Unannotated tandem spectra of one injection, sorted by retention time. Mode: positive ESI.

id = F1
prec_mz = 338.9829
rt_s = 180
m/z       I
256.9766  1.000
136.0636  0.320
98.9788   0.201
93.0715   0.080
119.0376  0.080
198.9606  0.080
96.9895   0.040
123.0904  0.040
139.8319  0.040
154.9366  0.040
172.9494  0.040
214.9497  0.040
220.0004  0.040
225.0780  0.040
266.0969  0.040
274.9939  0.040
295.0080  0.040

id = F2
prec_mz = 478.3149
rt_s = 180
m/z       I
337.2818  1.000
44.0514   0.467
435.2531  0.339
62.0617   0.202
306.2875  0.152
81.0742   0.101
97.1058   0.101
155.0170  0.101
175.1576  0.101
256.9766  0.101
319.2809  0.101
355.1059  0.101
434.2597  0.101
475.4069  0.101
59.0598   0.051
67.0517   0.051
68.9710   0.051
95.0903   0.051

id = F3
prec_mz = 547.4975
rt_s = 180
m/z       I
547.4900  1.000
265.2631  0.175
337.2947  0.175
69.0679   0.117
81.0729   0.117
95.0889   0.117
109.1049  0.117
121.1027  0.117
135.1193  0.117
386.6622  0.117
67.0563   0.058
79.0572   0.058
83.0923   0.058
93.0742   0.058
97.1031   0.058
99.1159   0.058
111.1223  0.058
123.1200  0.058

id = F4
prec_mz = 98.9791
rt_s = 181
m/z       I
54.9853   1.000
56.9661   0.681
71.9555   0.497
82.0680   0.249
91.9590   0.249
98.9788   0.249
42.0396   0.124
43.0203   0.124
54.0359   0.124
71.0641   0.124
80.0939   0.124
81.0527   0.124
41.0027   0.107
47.0020   0.107
49.9836   0.107
51.9429   0.107
55.9345   0.107
59.9194   0.107

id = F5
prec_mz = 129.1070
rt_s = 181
m/z       I
82.0540   1.000
83.0615   0.328
42.0360   0.246
55.0530   0.164
59.0620   0.164
67.0425   0.164
68.0532   0.164
69.0702   0.164
70.0689   0.164
71.9519   0.164
81.0476   0.164
44.0542   0.082
63.0956   0.082
70.8948   0.082
71.0701   0.082
95.0588   0.082
96.0713   0.082
111.0571  0.082

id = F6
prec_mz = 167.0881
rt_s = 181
m/z       I
94.0666   1.000
67.0552   0.646
122.0635  0.568
150.0634  0.320
84.9965   0.253
80.0537   0.123
113.0072  0.123
149.0769  0.123
42.0350   0.093
65.0405   0.093
121.0795  0.093
53.0415   0.062
54.0338   0.062
81.0375   0.062
91.0583   0.062
93.0485   0.062
108.0505  0.062
125.0864  0.062

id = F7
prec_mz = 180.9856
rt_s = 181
m/z       I
98.9788   1.000
54.9874   0.090
71.9531   0.053

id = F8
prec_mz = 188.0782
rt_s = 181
m/z       I
98.9760   1.000
118.0690  0.170
100.0794  0.102
54.9884   0.068
72.0843   0.068
115.0587  0.068
116.0543  0.068
143.0812  0.068
144.0882  0.068
146.0687  0.068

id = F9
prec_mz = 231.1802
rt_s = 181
m/z       I
86.1000   1.000
72.0819   0.179
69.0714   0.119
44.0514   0.060
57.0585   0.060
111.0823  0.060
114.0720  0.060
116.0589  0.060
135.0932  0.060
143.0728  0.060
154.9226  0.060
157.0763  0.060
163.1184  0.060
187.1002  0.060
204.2384  0.060
150.9462  0.051
151.9978  0.051
155.8528  0.051

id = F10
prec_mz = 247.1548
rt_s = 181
m/z       I
146.0636  1.000
188.0761  0.333
118.0675  0.239
60.0816   0.235
144.0849  0.205
170.0654  0.109
98.9760   0.070
136.0652  0.061
142.0693  0.045

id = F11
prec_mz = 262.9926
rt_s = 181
m/z       I
146.0653  1.000
232.0853  1.000
118.0675  0.800
104.9973  0.600
127.1016  0.400
142.0710  0.400
52.9535   0.200
60.0859   0.200
86.9930   0.200
97.0671   0.200
98.9760   0.200
104.0519  0.200
106.1236  0.200
115.0587  0.200
122.0712  0.200
132.0511  0.200
144.0815  0.200
147.0828  0.200

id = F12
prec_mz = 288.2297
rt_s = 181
m/z       I
85.0314   1.000
60.0805   0.139
89.0618   0.056
104.9959  0.056
109.1049  0.056
144.1085  0.056
232.0853  0.056
263.1045  0.056

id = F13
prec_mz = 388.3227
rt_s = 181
m/z       I
85.0301   1.000
129.0595  0.690
388.3248  0.514
111.0497  0.291
57.0701   0.145
71.0890   0.145
83.0871   0.145
89.0618   0.145
101.0674  0.145
103.0380  0.145
145.0565  0.145
311.2313  0.145
43.0175   0.073
55.0541   0.073
59.0598   0.073
60.0881   0.073
78.0184   0.073
98.0972   0.073

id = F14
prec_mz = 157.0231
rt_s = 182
m/z       I
98.9789   1.000
74.9350   0.750
130.0690  0.750
54.9895   0.500
139.1265  0.500
58.0704   0.250
61.9676   0.250
71.9602   0.250
72.9651   0.250
76.9200   0.250
77.0421   0.250
87.1202   0.250
91.9119   0.250
109.0829  0.250
140.0464  0.250
146.8426  0.250
41.9795   0.214
77.9105   0.214

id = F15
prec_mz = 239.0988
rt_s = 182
m/z       I
98.9789   1.000
54.9884   0.067
58.0671   0.067
157.0218  0.067

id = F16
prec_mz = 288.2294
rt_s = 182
m/z       I
85.0302   1.000
60.0805   0.062
98.9761   0.062
229.1572  0.041
288.2284  0.041

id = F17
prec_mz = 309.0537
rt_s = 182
m/z       I
59.0609   1.000
42.0332   0.255
80.9477   0.255
82.9501   0.255
85.0315   0.255
46.9538   0.128
77.9924   0.128
81.0527   0.128
100.0935  0.128
118.8859  0.128
122.0759  0.128
123.0873  0.128
127.1096  0.128
136.0669  0.128
137.1477  0.128
174.1046  0.128
188.0877  0.128
226.9860  0.128

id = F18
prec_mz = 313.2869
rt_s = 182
m/z       I
91.0543   1.000
57.0362   0.667
136.0636  0.667
149.0254  0.667
64.9159   0.333
71.0890   0.333
79.0584   0.333
119.1542  0.333
134.0547  0.333
155.0153  0.333
156.0529  0.333
191.1920  0.333
195.1826  0.333
218.1387  0.333
236.7762  0.333
291.1082  0.333
193.1011  0.286
194.0161  0.286

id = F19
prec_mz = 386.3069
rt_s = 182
m/z       I
85.0315   1.000
136.0620  0.757
60.0816   0.378
46.0634   0.189
57.0702   0.189
59.0620   0.189
84.0842   0.189
95.0890   0.189
109.1123  0.189
119.0285  0.189
123.1294  0.189
125.0629  0.189
145.0548  0.189
162.2025  0.189
175.0628  0.189
214.9642  0.189
240.0311  0.189
277.9312  0.189

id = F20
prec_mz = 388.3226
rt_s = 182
m/z       I
85.0315   1.000
129.0596  0.986
388.3194  0.693
111.0498  0.212
60.0838   0.159
89.0631   0.159
101.0632  0.159
147.0709  0.159
57.0733   0.106
71.0855   0.106
136.0636  0.106
145.0599  0.106
252.1803  0.106
311.2388  0.106
93.0702   0.053
139.1199  0.053
144.1068  0.053
167.1675  0.053

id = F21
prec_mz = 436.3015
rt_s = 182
m/z       I
388.3332  1.000
44.0533   0.500
74.8985   0.500
81.0729   0.500
85.0367   0.500
101.0703  0.500
111.0379  0.500
128.0859  0.500
136.0472  0.500
149.0306  0.500
154.9104  0.500
172.1224  0.500
242.2746  0.500
273.2860  0.500
279.8793  0.500
304.8553  0.500
329.2415  0.500
330.7478  0.500

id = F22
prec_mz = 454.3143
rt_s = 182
m/z       I
313.2851  1.000
44.0505   0.635
62.0617   0.137
282.2873  0.091
155.0171  0.053

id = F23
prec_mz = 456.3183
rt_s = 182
m/z       I
313.2802  1.000
256.9766  0.176
44.0514   0.132
315.3033  0.132
109.0257  0.088
252.1156  0.088
282.2802  0.088
284.3003  0.088
414.9655  0.088
45.0485   0.044
62.0628   0.044
87.1019   0.044
95.0903   0.044
104.0892  0.044
129.9231  0.044
136.0620  0.044
142.0308  0.044
155.0101  0.044

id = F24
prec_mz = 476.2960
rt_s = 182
m/z       I
433.2588  1.000
476.2992  0.278
415.2461  0.222
313.2802  0.167
104.1107  0.111
146.0025  0.111
315.2957  0.111
334.1559  0.111
431.9347  0.111
49.0244   0.056
61.0891   0.056
84.0584   0.056
89.0605   0.056
97.9984   0.056
133.0867  0.056
136.0636  0.056
155.1361  0.056
177.0057  0.056

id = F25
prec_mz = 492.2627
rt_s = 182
m/z       I
431.2048  1.000
184.0772  0.806
433.2559  0.408
185.0872  0.272
415.2433  0.272
449.2201  0.272
72.9423   0.136
104.1007  0.136
136.9339  0.136
204.1923  0.136
330.7606  0.136
344.3466  0.136
373.1420  0.136
375.1917  0.136
399.0604  0.136
416.0742  0.136
430.1723  0.136
442.2593  0.136

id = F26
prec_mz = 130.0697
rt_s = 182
m/z       I
77.0409   1.000
130.0706  0.704
103.0594  0.436
70.0666   0.327
128.0493  0.218
50.0134   0.109
51.0243   0.109
57.0553   0.109
82.0426   0.109
102.0518  0.109
42.0360   0.094
53.0405   0.094
55.9871   0.094
57.9430   0.094
58.9799   0.094
59.9988   0.094
60.9047   0.094
66.9517   0.094

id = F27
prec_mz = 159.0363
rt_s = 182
m/z       I
98.9775   1.000
54.9905   0.415
76.9336   0.415
132.0850  0.276
43.0212   0.138
70.0678   0.138
75.0567   0.138
91.0342   0.138
95.0588   0.138
103.0566  0.138
114.0465  0.138
115.0588  0.138
130.0770  0.138
131.0726  0.138
150.1874  0.138
44.0533   0.118
48.9536   0.118
51.0594   0.118

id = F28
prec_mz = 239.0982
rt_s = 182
m/z       I
98.9775   1.000
47.0675   0.116
80.9464   0.077
81.0742   0.077

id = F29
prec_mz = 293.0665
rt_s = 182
m/z       I
98.9803   1.000
110.9772  0.500
124.9937  0.500
171.0087  0.500
201.0197  0.500
206.0521  0.500
63.0253   0.250
136.0751  0.250
158.9844  0.250
161.0537  0.250
167.1003  0.250
183.0015  0.250
188.9773  0.250
214.9416  0.250
219.0176  0.250
249.1432  0.250
276.1441  0.250
184.2164  0.214

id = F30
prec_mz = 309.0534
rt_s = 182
m/z       I
59.0620   1.000
42.0341   0.096
113.9489  0.096
120.0811  0.096
136.0685  0.096
170.0636  0.096
177.0693  0.096
227.0156  0.096
293.1066  0.096
202.1270  0.082
203.0392  0.082
206.9103  0.082
208.1311  0.082
210.8834  0.082
213.7749  0.082
216.1320  0.082
217.8420  0.082
218.1637  0.082

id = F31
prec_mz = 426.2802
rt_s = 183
m/z       I
285.2513  1.000
44.0505   0.387
62.0595   0.152
211.2080  0.114
57.0712   0.076
109.1020  0.076
254.2691  0.076
365.2302  0.076

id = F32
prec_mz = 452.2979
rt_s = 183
m/z       I
311.2710  1.000
44.0495   0.657
280.2721  0.098
62.0606   0.091
155.0171  0.073

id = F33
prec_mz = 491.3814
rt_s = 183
m/z       I
184.0791  1.000
311.2710  0.863
430.1927  0.257
86.0975   0.190
44.0486   0.095
155.0136  0.095
201.1392  0.095
280.2674  0.095
429.2023  0.095
62.0584   0.048
89.0234   0.048
90.0473   0.048
135.8555  0.048
142.8964  0.048
149.1284  0.048
161.1340  0.048
177.8593  0.048
216.0845  0.048

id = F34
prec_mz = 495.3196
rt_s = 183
m/z       I
354.2988  1.000
184.0772  0.431
104.1050  0.288
53.9460   0.144
59.0598   0.144
86.1027   0.144
95.0849   0.144
107.9060  0.144
127.0969  0.144
151.8835  0.144
185.0834  0.144
289.8435  0.144
318.7664  0.144
353.1886  0.144
394.6844  0.144
404.2400  0.144
413.2810  0.144
430.1898  0.144

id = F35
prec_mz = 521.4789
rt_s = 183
m/z       I
521.4800  1.000
71.0961   0.500
41.0496   0.250
57.0670   0.250
81.0717   0.250
83.0923   0.250
97.1072   0.250
119.9502  0.250
135.1243  0.250
162.0755  0.250
174.1454  0.250
181.8531  0.250
209.1949  0.250
217.8171  0.250
235.7436  0.250
265.2769  0.250
266.8747  0.250
277.0627  0.250

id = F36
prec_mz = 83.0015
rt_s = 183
m/z       I
42.0360   1.000

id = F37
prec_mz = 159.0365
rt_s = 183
m/z       I
98.9761   1.000
54.9864   0.245
71.9531   0.147
115.0573  0.147
76.9300   0.098
44.0524   0.049
56.9651   0.049
71.0571   0.049
75.0458   0.049
81.0489   0.049
82.0541   0.049
97.0007   0.049
99.0950   0.049
99.9685   0.049
100.0781  0.049
115.9469  0.049
130.0674  0.049
131.0727  0.049

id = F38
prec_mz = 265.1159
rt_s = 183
m/z       I
136.0670  1.000
82.0312   0.136
178.0788  0.093
223.9852  0.079
148.0697  0.057
112.0428  0.043
177.0675  0.043
217.0878  0.043

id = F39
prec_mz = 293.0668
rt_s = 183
m/z       I
98.9775   1.000
136.0670  1.000
110.9758  0.400
82.0337   0.200
122.0682  0.200
124.9875  0.200
158.9738  0.200
170.9996  0.200
177.0731  0.200
183.0054  0.200
224.0904  0.200
225.1457  0.200
232.0576  0.200
232.9319  0.200
252.0154  0.200
184.8886  0.171
187.1292  0.171
191.0153  0.171

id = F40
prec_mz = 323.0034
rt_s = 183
m/z       I
240.9946  1.000
98.9803   0.665
305.1991  0.266
59.0663   0.133
73.0781   0.133
94.9712   0.133
108.1354  0.133
151.0516  0.133
178.0544  0.133
193.8362  0.133
259.0039  0.133
276.2307  0.133
306.2164  0.133
204.9844  0.114
205.2118  0.114
206.2076  0.114
210.1881  0.114
210.7815  0.114

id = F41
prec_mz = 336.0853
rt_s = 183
m/z       I
86.0975   1.000
210.0557  1.000
93.0608   0.500
113.1105  0.500
155.0364  0.500
157.0465  0.500
190.9182  0.500
191.8767  0.500
234.0551  0.500
234.9288  0.500
241.0055  0.500
273.7139  0.500
283.7107  0.500
300.2087  0.500
205.0045  0.428
206.2298  0.428
207.0095  0.428
210.8019  0.428

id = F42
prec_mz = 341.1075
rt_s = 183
m/z       I
214.9685  1.000
192.0481  0.750
264.0744  0.750
180.9749  0.500
210.0618  0.500
46.0682   0.250
79.0585   0.250
98.9761   0.250
124.0575  0.250
162.9786  0.250
165.0357  0.250
166.0936  0.250
167.1276  0.250
196.9439  0.250
202.9352  0.250
223.9831  0.250
225.1646  0.250
227.9718  0.250

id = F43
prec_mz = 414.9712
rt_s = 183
m/z       I
256.9768  1.000
227.1513  0.352
374.0386  0.352
60.0457   0.176
66.0395   0.176
86.1053   0.176
111.9253  0.176
134.8484  0.176
136.0604  0.176
185.1218  0.176
267.9619  0.176
269.8863  0.176
270.9540  0.176
328.8390  0.176
370.3918  0.176
374.9525  0.176
271.9265  0.151
274.2466  0.151

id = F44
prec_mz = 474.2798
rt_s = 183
m/z       I
431.2430  1.000
418.2301  0.208
70.0631   0.104
89.0632   0.104
155.0364  0.104
173.0900  0.104
256.9475  0.104
311.2861  0.104
328.8848  0.104
333.2395  0.104
351.2713  0.104
369.3081  0.104
392.2426  0.104
398.2469  0.104
413.2327  0.104
442.7917  0.104
299.9019  0.089
305.8083  0.089

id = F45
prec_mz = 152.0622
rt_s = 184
m/z       I
135.0378  1.000
106.0672  0.667
107.0508  0.667
59.9521   0.333
79.0560   0.333
92.0521   0.333
95.0356   0.333
96.0425   0.333
109.0272  0.333
110.0185  0.333
41.0397   0.286
43.0341   0.286
44.0225   0.286
44.9006   0.286
46.0673   0.286
47.0242   0.286
57.9623   0.286
66.9241   0.286

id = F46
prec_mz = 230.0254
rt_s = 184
m/z       I
59.0242   1.000
77.0397   1.000
82.9873   1.000
91.0611   1.000
109.0844  1.000
111.0987  1.000
124.0137  1.000
135.0786  1.000
152.0915  1.000
159.1546  1.000
168.0682  1.000
171.0676  1.000
200.8743  1.000
142.0209  0.857
155.9740  0.857
156.9532  0.857
160.1615  0.857
163.8877  0.857

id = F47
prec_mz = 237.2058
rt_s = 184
m/z       I
125.0739  1.000
108.0448  0.227
46.0654   0.170
57.0670   0.057
107.0624  0.057
112.0755  0.057
123.0609  0.057
179.9629  0.057
202.9692  0.057
209.0243  0.057
151.9009  0.049
152.0499  0.049
154.8615  0.049
157.0359  0.049
158.9880  0.049
161.1091  0.049
162.0953  0.049
166.1951  0.049

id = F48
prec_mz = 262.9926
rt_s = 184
m/z       I
98.9761   1.000
104.9945  0.618
232.0876  0.618
199.1035  0.463
245.0982  0.463
127.1033  0.309
130.0674  0.309
222.0774  0.309
54.9874   0.154
69.0352   0.154
71.9543   0.154
96.9841   0.154
100.1400  0.154
101.0124  0.154
101.9525  0.154
115.0347  0.154
130.8669  0.154
136.0539  0.154

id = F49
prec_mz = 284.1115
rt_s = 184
m/z       I
136.0670  1.000
192.0598  0.049
148.0680  0.043
266.1017  0.043

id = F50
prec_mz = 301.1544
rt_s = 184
m/z       I
98.9761   1.000
114.9820  1.000
152.0603  1.000
166.0827  1.000
215.1230  1.000
69.9855   0.500
72.9568   0.500
99.1132   0.500
110.0155  0.500
130.9360  0.500
131.9688  0.500
136.0686  0.500
137.0655  0.500
149.0461  0.500
169.0608  0.500
174.9235  0.500
181.0921  0.500
187.1273  0.500

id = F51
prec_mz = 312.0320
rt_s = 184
m/z       I
186.0293  1.000
124.0075  0.917
136.0703  0.524
97.9957   0.419
149.0289  0.209
180.0949  0.209
197.1057  0.209
251.9975  0.209
60.0555   0.105
119.0776  0.105
122.9767  0.105
126.9513  0.105
131.0550  0.105
137.0556  0.105
138.0314  0.105
142.0259  0.105
154.0528  0.105
159.1688  0.105

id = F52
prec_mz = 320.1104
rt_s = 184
m/z       I
188.0609  1.000
174.0454  0.472
124.0106  0.165
40.0233   0.055
44.9995   0.055
53.0180   0.055
54.9457   0.055
67.9837   0.055
77.0163   0.055
94.9123   0.055
111.8465  0.055
113.1015  0.055
136.0653  0.055
139.8170  0.055
186.0293  0.055
217.8733  0.055
230.1839  0.055
262.9452  0.055

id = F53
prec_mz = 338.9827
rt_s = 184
m/z       I
256.9745  1.000
98.9803   0.276
174.0435  0.056
274.9778  0.056

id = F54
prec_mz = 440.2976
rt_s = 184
m/z       I
184.0792  1.000
256.9813  1.000
44.0514   0.667
104.1108  0.667
299.2792  0.667
440.2934  0.667
155.0049  0.333
181.0846  0.333
188.0686  0.333
221.9958  0.333
255.1193  0.333
257.2269  0.333
274.9615  0.333
291.1108  0.333
363.1465  0.333
372.1168  0.333
374.0522  0.333
391.3664  0.333

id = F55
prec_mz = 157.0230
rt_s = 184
m/z       I
98.9789   1.000
74.9326   0.475
130.0722  0.285
54.9895   0.190
71.9555   0.190
58.0682   0.095
71.0559   0.095
41.0334   0.081
41.9813   0.081
43.9274   0.081
45.0485   0.081
48.9340   0.081
51.9439   0.081
54.0710   0.081
56.9619   0.081
58.9400   0.081
59.0598   0.081
63.9233   0.081

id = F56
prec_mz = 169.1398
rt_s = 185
m/z       I
96.0452   1.000
57.0691   0.187
81.0477   0.187
95.0739   0.187
98.9761   0.187
109.0771  0.187
110.0966  0.187
113.0701  0.187
123.0687  0.187
134.0629  0.187
151.0585  0.187
43.0526   0.094
68.0567   0.094
82.0223   0.094
83.0667   0.094
84.0611   0.094
91.0584   0.094
94.0408   0.094

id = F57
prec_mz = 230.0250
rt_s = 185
m/z       I
84.0804   1.000
85.0847   1.000
56.9694   0.500
59.0642   0.500
66.9597   0.500
96.0452   0.500
96.9924   0.500
97.9929   0.500
98.9775   0.500
110.0981  0.500
114.9217  0.500
124.0106  0.500
131.0614  0.500
140.1629  0.428
142.9586  0.428
143.0628  0.428
146.0553  0.428
148.8934  0.428

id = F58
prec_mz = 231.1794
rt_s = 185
m/z       I
72.0819   1.000
55.0562   0.130
86.0988   0.129

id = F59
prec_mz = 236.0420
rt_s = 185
m/z       I
72.0819   1.000
59.0501   0.400
97.0658   0.400
100.0514  0.400
136.0670  0.400
177.1535  0.400
41.0577   0.200
57.0723   0.200
62.9874   0.200
71.9448   0.200
84.0482   0.200
86.0962   0.200
120.0873  0.200
145.0448  0.200
154.9384  0.200
159.0695  0.200
161.0146  0.200
162.1239  0.200

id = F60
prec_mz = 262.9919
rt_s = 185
m/z       I
232.0833  1.000
104.9988  0.441
98.9789   0.294
149.0907  0.294
222.0753  0.294
235.0968  0.294
77.1100   0.147
95.0904   0.147
101.0110  0.147
110.1305  0.147
115.0151  0.147
116.0393  0.147
122.0744  0.147
127.0748  0.147
136.0637  0.147
147.0710  0.147
164.0514  0.147
199.0936  0.147

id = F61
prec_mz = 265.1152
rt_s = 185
m/z       I
136.0653  1.000
178.0769  0.112
82.0337   0.098
223.9873  0.086
112.0413  0.052
148.0646  0.052
196.9775  0.042

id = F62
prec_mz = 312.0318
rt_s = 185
m/z       I
186.0331  1.000
124.0121  0.878
136.0686  0.424
168.9676  0.122
180.0874  0.122
82.0363   0.061
89.0605   0.061
93.9999   0.061
96.9938   0.061
97.9915   0.061
119.0377  0.061
133.0576  0.061
137.0524  0.061
137.9852  0.061
142.0074  0.061
165.1116  0.061
177.0713  0.061
182.9902  0.061

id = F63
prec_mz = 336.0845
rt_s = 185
m/z       I
186.0311  1.000
234.9245  0.667
309.3081  0.667
78.0272   0.333
108.0272  0.333
124.0074  0.333
130.9376  0.333
136.0637  0.333
138.0264  0.333
157.0571  0.333
161.2036  0.333
183.0206  0.333
191.8942  0.333
192.1415  0.333
236.0459  0.333
252.7432  0.333
266.7807  0.333
276.7705  0.333

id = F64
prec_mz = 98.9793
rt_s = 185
m/z       I
71.9543   1.000
54.9884   0.842
56.9651   0.590
80.9756   0.269
98.9761   0.269
55.9598   0.179
82.0694   0.179
43.0184   0.090
45.9786   0.090
54.0349   0.090
40.9299   0.077
42.0360   0.077
47.9753   0.077
49.0481   0.077
50.0015   0.077
53.0415   0.077
58.9217   0.077
61.0023   0.077

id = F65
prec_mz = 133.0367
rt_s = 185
m/z       I
41.0388   1.000
54.9874   1.000
56.9641   1.000
71.9543   1.000
44.9825   0.500
74.9302   0.500
129.9392  0.500
43.0184   0.428
43.9060   0.428
47.0251   0.428
48.0405   0.428
53.0712   0.428
57.8917   0.428
58.9616   0.428
59.9880   0.428
62.9339   0.428
64.9386   0.428
72.9928   0.428

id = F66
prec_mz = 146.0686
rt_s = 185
m/z       I
91.0584   1.000
43.0166   0.750
87.0494   0.750
119.0669  0.750
72.0831   0.500
59.0685   0.250
61.0155   0.250
100.0233  0.250
115.9969  0.250
44.9175   0.214
46.9866   0.214
48.9527   0.214
50.9711   0.214
54.0855   0.214
55.0614   0.214
56.0387   0.214
57.9345   0.214
59.8933   0.214

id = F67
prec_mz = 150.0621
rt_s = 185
m/z       I
60.9925   1.000
56.0513   0.800
94.0653   0.800
106.0672  0.600
44.0495   0.400
57.0341   0.400
65.0417   0.400
66.0452   0.400
67.0552   0.400
70.0666   0.400
87.0101   0.400
40.0260   0.200
41.0370   0.200
42.0351   0.200
43.0194   0.200
53.0426   0.200
58.9961   0.200
59.9847   0.200

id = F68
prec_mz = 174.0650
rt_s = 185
m/z       I
130.0674  1.000
157.0817  0.133
56.0503   0.080
43.0203   0.053
45.0448   0.053
61.0144   0.053
103.0580  0.053
117.0588  0.053
156.0776  0.053

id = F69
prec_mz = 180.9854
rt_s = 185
m/z       I
98.9789   1.000
54.9874   0.078
71.9531   0.044

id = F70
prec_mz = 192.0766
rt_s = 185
m/z       I
56.0513   1.000
61.0122   0.999
98.0624   0.827
104.0548  0.518
68.0509   0.260
133.0349  0.250
98.9789   0.239
74.0242   0.200
43.0184   0.156
102.0561  0.090
144.0698  0.083
87.0272   0.081
57.0352   0.042

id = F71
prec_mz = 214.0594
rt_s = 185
m/z       I
61.0089   1.000
98.0624   1.000
104.0534  1.000
56.0534   0.750
133.0381  0.500
154.9384  0.500
198.1033  0.500
68.0555   0.250
74.0266   0.250
87.0272   0.250
100.1133  0.250
121.8525  0.250
141.0478  0.250
144.0614  0.250
180.7840  0.250
197.0781  0.250
214.0607  0.250
40.9227   0.214

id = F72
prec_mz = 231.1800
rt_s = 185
m/z       I
72.0819   1.000
55.0552   0.098
86.0988   0.078

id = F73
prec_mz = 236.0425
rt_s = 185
m/z       I
111.0468  1.000
126.0582  1.000
177.1461  1.000
71.0914   0.500
72.0760   0.500
84.0495   0.500
98.9551   0.500
119.0807  0.500
123.0827  0.500
136.0703  0.500
155.1484  0.500
156.0723  0.500
164.1162  0.500
158.0732  0.429
160.1099  0.429
161.0092  0.429
161.1947  0.429
162.1293  0.429

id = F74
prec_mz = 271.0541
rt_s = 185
m/z       I
124.0090  1.000
186.0350  0.417
97.9943   0.124
142.0242  0.124
138.0264  0.083
80.0449   0.041
82.9796   0.041
96.0838   0.041
97.0021   0.041
98.9538   0.041
101.8858  0.041
122.0403  0.041
123.0328  0.041
127.0922  0.041
135.0819  0.041
136.0817  0.041
137.0606  0.041
143.9669  0.041

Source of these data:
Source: Homo sapiens
MS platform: ABI Sciex 6600 TripleTOF
Strain: MCF-7
Genotype: YEATS7 knockdown
Material: breast cancer cells
Run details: chromatography: Reversed phase; ACQUITY UPLC BEH Amide (100 x 2.1mm,1.7um); sample source: MCF-7 cell
Dataset: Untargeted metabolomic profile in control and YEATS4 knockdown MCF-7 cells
